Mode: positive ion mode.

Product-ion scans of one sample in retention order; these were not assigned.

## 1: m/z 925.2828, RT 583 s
372.104 <100> | 299.061 <99> | 371.101 <95> | 445.124 <90> | 429.088 <79> | 285.014 <68> | 355.079 <65> | 359.028 <51> | 519.152 <43> | 344.991 <37> | 373.100 <37> | 297.091 <35> | 446.120 <33> | 447.115 <33>

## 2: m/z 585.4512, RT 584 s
585.447 <100> | 558.022 <18> | 80.948 <14> | 248.861 <13> | 583.441 <10> | 312.745 <8> | 82.938 <8> | 583.229 <8> | 458.040 <8> | 416.782 <8> | 237.017 <7> | 261.136 <7> | 250.851 <7> | 279.124 <7>

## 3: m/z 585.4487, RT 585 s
585.449 <100> | 80.943 <9> | 217.097 <7> | 182.091 <6> | 558.031 <6> | 391.943 <6> | 321.130 <6> | 517.781 <6> | 310.312 <5> | 253.113 <5> | 324.968 <5> | 357.102 <5> | 165.109 <5> | 291.909 <5>

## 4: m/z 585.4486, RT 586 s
585.449 <100> | 529.392 <4> | 82.944 <4> | 80.945 <3> | 558.012 <2> | 248.856 <2> | 583.429 <2> | 291.925 <2> | 530.387 <2> | 383.160 <2> | 416.770 <2> | 190.902 <2> | 273.010 <2> | 420.020 <2>

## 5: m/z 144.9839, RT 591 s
121.966 <100> | 144.981 <22> | 131.962 <14>

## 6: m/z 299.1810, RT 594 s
299.182 <100> | 173.075 <8> | 283.179 <5> | 162.100 <5> | 231.056 <4> | 141.991 <4> | 253.168 <4>

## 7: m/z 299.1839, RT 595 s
299.184 <100> | 253.181 <14> | 89.054 <6> | 162.905 <6> | 80.947 <5> | 231.054 <5> | 283.163 <5> | 184.877 <4> | 276.061 <4> | 156.072 <4> | 183.997 <4>

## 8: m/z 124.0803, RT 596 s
83.059 <100> | 108.040 <30> | 115.963 <21>

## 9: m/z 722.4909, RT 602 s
685.436 <100> | 686.439 <26> | 663.453 <12> | 664.458 <9> | 551.329 <6> | 439.204 <5> | 495.273 <5> | 607.390 <5>

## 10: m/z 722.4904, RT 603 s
685.435 <100> | 686.440 <22> | 663.448 <11> | 664.457 <7> | 551.328 <6> | 495.264 <5>

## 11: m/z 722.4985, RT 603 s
685.437 <100> | 686.438 <26> | 663.451 <11> | 664.459 <8> | 495.260 <7> | 551.326 <5>

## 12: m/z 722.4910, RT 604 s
685.436 <100> | 686.440 <29> | 663.452 <14> | 495.260 <9> | 664.457 <9> | 551.329 <7> | 439.199 <5>

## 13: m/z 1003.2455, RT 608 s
1003.242 <100> | 301.076 <14> | 373.103 <13> | 342.996 <13> | 371.100 <12> | 268.981 <10> | 446.122 <10> | 999.318 <10> | 938.062 <9> | 505.117 <9> | 673.213 <9> | 297.076 <8> | 354.896 <8> | 223.072 <8>

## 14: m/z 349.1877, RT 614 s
349.188 <100> | 347.177 <10> | 213.015 <8> | 319.142 <8> | 307.126 <7> | 347.233 <7> | 325.057 <7> | 145.030 <6> | 288.964 <6> | 177.050 <6> | 267.090 <5> | 333.211 <5> | 293.133 <5> | 252.878 <4>

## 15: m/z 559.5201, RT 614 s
559.518 <100> | 173.079 <20> | 158.963 <13> | 267.130 <13> | 167.073 <11> | 326.875 <11> | 207.002 <10> | 434.120 <10> | 517.112 <10> | 126.971 <8> | 181.984 <8> | 408.947 <8> | 306.872 <7> | 154.983 <7>

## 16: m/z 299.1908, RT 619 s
282.971 <100> | 240.153 <93> | 92.977 <90> | 255.208 <90> | 90.062 <77> | 129.994 <77> | 253.171 <70> | 283.180 <70> | 184.905 <63> | 231.045 <57> | 254.183 <53> | 274.983 <53>

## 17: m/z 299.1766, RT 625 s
129.985 <100> | 90.976 <87> | 263.017 <58> | 89.058 <55> | 283.178 <55> | 129.068 <53> | 119.064 <49> | 253.208 <49> | 215.064 <47> | 133.074 <45> | 256.948 <42> | 297.247 <42> | 232.979 <40> | 297.120 <40>

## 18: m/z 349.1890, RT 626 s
349.185 <100> | 347.184 <14> | 146.097 <6> | 260.101 <6> | 150.998 <4> | 261.186 <4> | 305.206 <4> | 329.008 <4> | 347.342 <4> | 236.930 <4> | 254.164 <3> | 301.998 <3> | 136.910 <3> | 282.974 <3>

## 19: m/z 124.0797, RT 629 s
83.059 <100> | 107.060 <56> | 115.957 <44> | 116.971 <42>

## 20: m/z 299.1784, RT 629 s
184.889 <100> | 162.042 <55> | 148.971 <51> | 240.148 <43> | 271.009 <42> | 179.070 <36> | 253.183 <36> | 250.962 <34> | 297.127 <34>

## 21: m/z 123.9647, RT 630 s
123.963 <100> | 83.060 <55> | 96.055 <27> | 106.062 <15> | 115.967 <15>
